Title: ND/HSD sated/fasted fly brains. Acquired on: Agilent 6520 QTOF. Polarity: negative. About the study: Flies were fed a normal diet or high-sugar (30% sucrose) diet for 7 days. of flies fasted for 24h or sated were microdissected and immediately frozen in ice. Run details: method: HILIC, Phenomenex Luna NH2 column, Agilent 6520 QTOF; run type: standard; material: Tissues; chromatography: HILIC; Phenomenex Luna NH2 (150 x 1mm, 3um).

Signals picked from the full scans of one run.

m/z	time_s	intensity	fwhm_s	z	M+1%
839.744	1491	6.2e2	47	-	-
596.812	1492	1.5e3	12	-	-
276.933	1492	8.5e2	23	-	-
319.887	1492	6.6e2	26	-	-
373.861	1492	6.4e2	56	-	-
553.818	1493	1.3e3	120	-	-
275.020	1493	1.1e3	7	-	-
229.012	1493	8.7e2	32	-	-
381.907	1493	6.3e2	28	-	-
212.912	1494	1.3e3	7	-	-
478.838	1494	8.5e2	5	-	-
700.798	1495	9.1e2	22	-	-
285.098	1495	8.2e2	7	-	-
168.963	1495	7.9e2	50	-	-
804.770	1495	7.8e2	34	-	-
312.978	1495	6.3e2	10	-	-
538.808	1496	7.4e2	20	-	-
690.761	1496	7.0e2	36	-	-
320.886	1496	6.4e2	30	-	-
196.905	1498	1.8e3	43	-	-
138.936	1498	1.5e3	12	-	-
314.890	1498	1.1e3	13	-	-
432.833	1498	9.9e2	22	-	-
551.809	1498	7.4e2	13	-	-
313.900	1498	6.7e2	21	-	-
338.986	1499	1.7e3	21	-	-
621.827	1500	7.5e2	17	-	-
171.139	1500	6.6e2	21	-	-
272.879	1501	1.0e3	10	-	-
212.918	1501	9.4e2	7	-	-
404.059	1501	9.1e2	6	-	-
431.833	1501	8.9e2	54	-	-
354.856	1502	1.4e3	48	-	-
657.792	1502	1.4e3	75	-	-
319.889	1502	9.0e2	8	-	-
296.880	1502	6.2e2	12	-	-
175.955	1502	6.0e2	7	-	-
276.879	1503	1.0e3	26	-	-
392.851	1503	7.4e2	20	-	-
337.063	1503	7.0e2	26	-	-
289.035	1503	6.4e2	14	-	-
134.972	1504	1.1e3	91	-	-
492.801	1504	7.2e2	62	-	-
581.815	1504	7.2e2	42	-	-
521.980	1504	6.8e2	11	-	-
374.856	1505	1.3e3	34	-	-
984.006	1505	6.7e2	11	-	-
404.053	1505	6.1e2	19	-	-
716.759	1506	8.8e2	57	-	-
313.906	1506	8.0e2	6	-	-
168.962	1506	7.2e2	6	-	-
390.868	1506	6.6e2	12	-	-
672.753	1507	9.3e2	58	-	-
252.924	1507	8.3e2	25	-	-
171.142	1507	6.6e2	16	-	-
734.769	1508	1.2e3	79	1	68
658.793	1509	8.4e2	10	-	-
699.797	1509	8.3e2	8	-	-
285.049	1510	1.0e3	8	-	-
314.893	1511	1.2e3	10	-	-
550.768	1511	8.3e2	30	-	-
516.796	1511	7.7e2	17	-	-
212.915	1512	1.3e3	22	-	-
338.982	1512	1.2e3	6	-	-
681.796	1512	1.1e3	8	-	-
168.965	1512	7.8e2	33	-	-
317.888	1512	7.1e2	20	-	-
354.859	1513	1.1e3	8	-	-
177.039	1513	6.1e2	19	-	-
176.931	1514	1.7e3	97	-	-
330.902	1514	1.2e3	15	-	-
345.006	1514	6.9e2	14	-	-
295.891	1515	8.3e2	12	-	-
248.972	1515	8.2e2	26	-	-
343.995	1515	6.9e2	22	-	-
259.018	1516	8.8e2	12	-	-
613.786	1516	8.0e2	150	-	-
229.012	1517	7.6e2	54	-	-
1062.020	1517	6.5e2	19	-	-
379.908	1518	1.0e3	52	-	-
174.059	1518	6.1e2	17	-	-
176.982	1519	9.0e2	13	-	-
120.039	1519	8.1e2	21	-	-
621.825	1519	7.9e2	29	-	-
596.811	1520	1.4e3	26	1	52
254.956	1520	1.2e3	19	-	-
287.913	1520	7.6e2	62	-	-
452.826	1520	6.8e2	37	-	-
717.760	1520	6.3e2	48	-	-
544.846	1520	6.1e2	35	-	-
595.788	1521	1.1e3	5	-	-
255.232	1521	8.1e2	8	-	-
398.543	1521	7.4e2	8	-	-
150.938	1522	1.3e3	17	-	-
354.954	1522	7.5e2	20	-	-
208.070	1523	8.5e2	46	-	-
332.882	1523	7.6e2	16	-	-
699.792	1523	7.1e2	32	-	-
329.028	1523	7.1e2	25	-	-
413.822	1524	1.6e3	9	-	-
252.923	1524	7.9e2	17	-	-
175.958	1524	6.3e2	24	-	-
595.799	1525	1.1e3	12	-	-
314.892	1525	1.1e3	20	-	-
742.754	1525	6.7e2	17	-	-
196.907	1526	1.6e3	7	-	-
253.020	1526	9.9e2	74	-	-
198.997	1526	7.3e2	14	-	-
340.889	1526	7.1e2	12	-	-
138.937	1527	1.6e3	119	-	-
400.866	1527	7.3e2	43	-	-
392.852	1527	7.0e2	6	-	-
733.763	1527	6.6e2	22	-	-
556.808	1527	6.2e2	13	-	-
413.872	1528	1.5e3	9	-	-
596.816	1528	1.5e3	26	-	-
364.890	1528	1.1e3	77	-	-
330.848	1528	1.0e3	40	-	-
285.048	1528	7.5e2	10	-	-
362.053	1528	6.9e2	11	-	-
317.889	1528	6.4e2	16	-	-
630.791	1529	9.4e2	39	-	-
275.018	1529	9.0e2	9	-	-
716.764	1529	6.9e2	7	-	-
186.975	1531	1.8e3	46	-	-
276.931	1531	9.4e2	13	-	-
407.046	1531	8.8e2	9	-	-
295.891	1531	7.1e2	19	-	-
260.920	1532	1.6e3	101	-	-
353.858	1532	1.4e3	44	-	-
499.838	1532	1.4e3	9	-	-
175.954	1532	6.8e2	12	-	-
538.804	1532	6.5e2	51	-	-
477.840	1533	1.5e3	108	-	-
683.784	1533	7.9e2	23	-	-
177.043	1533	6.6e2	15	-	-
348.853	1533	6.5e2	6	-	-
417.529	1534	1.5e3	17	-	-
415.873	1535	1.7e3	13	-	-
272.881	1535	1.2e3	33	-	-
94.981	1535	9.7e2	83	-	-
338.985	1536	1.5e3	41	-	-
639.778	1536	1.1e3	9	-	-
734.769	1536	1.1e3	42	-	-
373.860	1536	6.4e2	30	-	-
390.871	1536	6.4e2	6	-	-
425.518	1537	7.8e2	15	-	-
672.745	1537	7.3e2	9	-	-
295.888	1537	7.0e2	15	-	-
254.954	1538	8.9e2	12	-	-
177.039	1538	7.9e2	14	-	-
537.807	1539	1.2e3	69	-	-
291.088	1539	8.3e2	13	-	-
317.894	1539	6.8e2	9	-	-
535.084	1540	9.5e2	21	-	-
478.837	1540	8.9e2	55	-	-
413.872	1541	1.3e3	7	-	-
212.916	1541	1.1e3	14	-	-
150.937	1541	1.1e3	16	-	-
716.754	1541	7.5e2	13	-	-
208.072	1541	6.5e2	7	-	-
362.054	1541	6.4e2	8	-	-
271.882	1541	6.1e2	13	-	-
275.016	1542	9.2e2	19	-	-
120.041	1542	7.5e2	8	-	-
623.820	1542	6.6e2	15	-	-
544.852	1542	6.3e2	15	-	-
198.954	1543	8.8e2	20	-	-
330.847	1543	8.8e2	31	-	-
516.799	1544	1.1e3	9	-	-
176.978	1544	8.3e2	27	-	-
631.795	1544	6.1e2	9	-	-
248.975	1545	7.8e2	7	-	-
659.786	1545	6.2e2	44	-	-
212.918	1547	1.1e3	6	-	-
168.964	1547	8.5e2	19	-	-
735.769	1547	7.2e2	38	-	-
317.893	1547	6.2e2	9	-	-
196.906	1548	1.7e3	59	-	-
339.896	1548	1.2e3	76	-	-
726.788	1548	7.9e2	71	-	-
337.062	1548	6.9e2	17	-	-
597.820	1549	7.3e2	16	-	-
684.786	1549	6.8e2	38	-	-
408.822	1549	6.7e2	10	-	-
595.791	1551	1.2e3	29	-	-
98.952	1551	1.1e3	113	-	-
374.855	1552	1.4e3	61	-	-
332.894	1552	8.8e2	19	-	-
276.927	1552	6.9e2	15	-	-
348.856	1552	6.6e2	4	-	-
343.996	1553	8.9e2	56	-	-
672.752	1553	8.1e2	35	-	-
292.090	1553	6.5e2	7	-	-
362.050	1553	6.5e2	24	-	-
698.759	1553	6.3e2	13	-	-
329.030	1553	6.3e2	9	-	-
354.856	1554	1.8e3	37	-	-
254.957	1554	1.1e3	11	-	-
716.761	1554	9.1e2	41	-	-
175.957	1554	6.6e2	29	-	-
354.854	1555	1.6e3	8	-	-
255.233	1555	8.8e2	50	-	-
260.921	1556	1.4e3	6	-	-
354.957	1556	1.1e3	40	-	-
432.830	1556	1.0e3	65	-	-
838.745	1556	9.7e2	39	-	-
276.880	1556	9.6e2	71	-	-
143.108	1556	8.2e2	15	-	-
400.865	1556	7.2e2	13	-	-
272.944	1556	6.1e2	10	-	-
339.899	1557	9.8e2	9	-	-
384.964	1557	6.4e2	9	-	-
195.941	1557	6.3e2	7	-	-
452.830	1557	6.0e2	21	-	-
502.837	1558	1.2e3	133	-	-
812.748	1558	7.5e2	123	-	-
233.043	1558	7.3e2	7	-	-
283.262	1558	6.6e2	6	-	-
621.820	1559	8.6e2	21	-	-
449.004	1559	7.2e2	9	-	-
372.968	1559	7.1e2	36	-	-
742.759	1559	6.9e2	25	-	-
260.919	1560	1.6e3	32	-	-
658.791	1560	1.2e3	74	-	-
550.766	1560	9.1e2	36	-	-
397.043	1560	6.5e2	15	1	40
655.794	1561	1.6e3	175	-	-
640.781	1561	1.2e3	86	-	-
285.048	1561	1.0e3	34	-	-
762.765	1561	8.3e2	35	-	-
1062.020	1561	7.0e2	15	-	-
839.746	1561	6.1e2	51	-	-
355.853	1561	6.0e2	20	-	-
516.822	1562	7.8e2	4	-	-
519.993	1562	7.4e2	27	-	-
492.804	1562	6.7e2	9	-	-
373.862	1562	6.2e2	8	-	-
337.065	1563	7.8e2	23	-	-
176.981	1563	6.3e2	9	-	-
560.807	1564	1.7e3	42	-	-
595.805	1564	1.1e3	5	-	-
864.741	1564	1.0e3	35	1	66
537.808	1564	9.4e2	53	-	-
319.886	1564	8.5e2	22	-	-
254.950	1564	7.0e2	7	-	-
863.741	1564	6.3e2	29	-	-
562.840	1564	6.3e2	11	-	-
622.823	1565	1.6e3	33	-	-
700.800	1565	1.6e3	37	1	68
759.768	1565	1.2e3	44	-	-
339.895	1565	1.2e3	38	-	-
529.974	1565	9.7e2	21	-	-
463.979	1565	9.6e2	18	-	-
276.930	1565	9.4e2	6	-	-
799.887	1565	7.6e2	15	-	-
177.039	1565	7.2e2	24	-	-
372.961	1565	7.1e2	5	-	-
726.801	1565	6.8e2	19	-	-
350.460	1565	6.5e2	15	-	-
372.865	1566	1.9e3	136	-	-
637.786	1566	1.4e3	51	-	-
761.768	1566	1.3e3	40	-	-
330.906	1566	1.3e3	48	-	-
699.801	1566	1.2e3	31	-	-
516.973	1566	1.0e3	13	2	62
559.809	1566	9.3e2	37	-	-
786.759	1566	7.4e2	74	1	56
356.992	1566	6.6e2	32	-	-
665.913	1566	6.4e2	13	-	-
721.906	1567	1.7e3	14	1	31
338.984	1567	1.5e3	28	-	-
581.896	1567	1.4e3	18	-	-
252.923	1567	1.4e3	24	-	-
739.912	1567	1.2e3	14	-	-
78.960	1567	1.1e3	15	-	-
663.939	1567	1.0e3	17	-	-
508.991	1567	9.6e2	17	-	-
431.834	1567	9.3e2	64	-	-
581.968	1567	8.2e2	19	-	-
597.827	1567	8.1e2	15	-	-
467.979	1567	8.0e2	14	-	-
681.793	1568	1.5e3	29	-	-
621.826	1568	1.2e3	29	-	-
263.474	1568	1.1e3	23	-	-
584.961	1568	8.2e2	9	-	-
703.897	1568	8.0e2	15	-	-
175.955	1568	7.8e2	40	-	-
604.819	1568	7.8e2	15	-	-
272.949	1568	6.5e2	20	-	-
366.932	1568	6.3e2	21	-	-
134.047	1569	1.8e3	16	-	-
625.921	1569	1.7e3	11	-	-
638.030	1569	1.7e3	41	-	-
521.004	1569	1.3e3	16	-	-
567.948	1569	1.3e3	13	-	-
558.063	1569	1.2e3	37	-	-
687.938	1569	1.2e3	15	-	-
150.937	1569	1.2e3	31	-	-
742.763	1569	9.0e2	14	-	-
591.946	1569	8.6e2	14	-	-
779.907	1569	7.7e2	15	-	-
669.927	1569	7.3e2	10	-	-
609.954	1569	7.1e2	13	-	-
983.990	1569	6.7e2	9	-	-
596.824	1570	1.8e3	15	-	-
353.857	1570	1.7e3	31	-	-
603.914	1570	1.6e3	21	-	-
657.792	1570	1.6e3	149	-	-
253.020	1570	1.0e3	34	-	-
198.998	1570	9.5e2	28	-	-
591.957	1570	8.6e2	16	-	-
544.845	1570	8.6e2	40	-	-
665.907	1570	8.5e2	8	-	-
525.981	1570	8.4e2	15	-	-
312.984	1570	8.2e2	15	-	-
296.880	1570	8.0e2	13	-	-
778.778	1570	7.9e2	31	1	69
598.823	1570	7.3e2	20	-	-
382.546	1570	7.3e2	12	-	-
485.986	1570	7.1e2	14	-	-
487.978	1570	6.6e2	11	-	-
381.904	1570	6.3e2	53	-	-
645.928	1571	8.8e2	12	-	-
623.822	1571	8.6e2	24	-	-
581.813	1571	8.4e2	77	-	-
313.899	1571	8.2e2	11	-	-
253.016	1571	7.3e2	13	-	-
702.795	1571	7.0e2	30	-	-
408.877	1571	6.7e2	31	-	-
283.265	1571	6.4e2	14	-	-
285.047	1572	1.0e3	8	-	-
535.952	1572	6.1e2	13	-	-
176.935	1573	1.6e3	20	-	-
413.857	1573	1.6e3	8	-	-
683.791	1573	1.3e3	32	1	69
184.985	1573	1.1e3	59	-	-
604.810	1573	8.3e2	9	-	-
521.982	1573	7.7e2	25	-	-
513.974	1573	7.1e2	16	-	-
362.053	1573	7.0e2	18	-	-
354.859	1574	1.8e3	5	-	-
235.920	1574	8.2e2	46	-	-
674.805	1574	8.0e2	8	-	-
400.868	1574	6.2e2	11	-	-
837.744	1575	6.5e2	42	-	-
639.783	1576	1.5e3	224	-	-
597.819	1576	8.3e2	50	-	-
551.815	1576	8.2e2	22	-	-
259.015	1576	8.1e2	22	-	-
406.539	1576	6.2e2	11	-	-
314.890	1577	1.3e3	40	-	-
176.974	1577	8.6e2	17	-	-
463.985	1577	6.5e2	4	-	-
882.747	1577	6.2e2	57	-	-
596.817	1579	1.7e3	34	-	-
254.908	1579	1.6e3	28	-	-
186.974	1580	1.6e3	36	-	-
734.769	1580	1.2e3	37	1	68
1030.015	1580	1.1e3	26	-	-
332.891	1580	8.9e2	20	-	-
807.989	1580	7.8e2	7	-	-
313.899	1580	7.6e2	12	-	-
706.997	1580	6.9e2	15	-	-
516.799	1581	9.9e2	15	-	-
516.853	1581	7.8e2	11	-	-
553.818	1582	1.5e3	29	-	-
339.899	1582	1.0e3	10	-	-
272.881	1582	1.0e3	35	-	-
551.819	1582	9.8e2	14	-	-
248.973	1583	9.0e2	41	-	-
492.801	1583	9.0e2	38	-	-
198.952	1583	8.3e2	11	-	-
337.060	1583	7.6e2	23	-	-
674.785	1583	7.3e2	12	1	60
373.863	1583	6.7e2	25	-	-
317.892	1583	6.6e2	31	-	-
254.905	1584	1.7e3	57	-	-
966.993	1584	1.2e3	6	-	-
538.810	1584	6.1e2	14	-	-
177.042	1585	6.9e2	40	-	-
152.931	1586	9.0e2	57	-	-
356.843	1586	7.2e2	10	-	-
452.830	1586	6.1e2	11	-	-
212.914	1587	1.2e3	44	-	-
198.999	1587	1.2e3	20	-	-
254.954	1587	8.0e2	10	-	-
374.851	1588	1.1e3	11	-	-
330.847	1588	8.6e2	23	-	-
408.823	1588	8.5e2	10	-	-
216.916	1588	6.6e2	5	-	-
630.797	1589	8.3e2	21	-	-
174.058	1590	6.5e2	13	-	-
432.834	1591	8.6e2	10	-	-
366.883	1591	6.9e2	11	-	-
596.808	1592	1.4e3	22	-	-
956.975	1592	1.1e3	149	-	-
208.070	1592	1.0e3	52	-	-
176.978	1592	7.4e2	21	-	-
736.768	1592	6.6e2	38	-	-
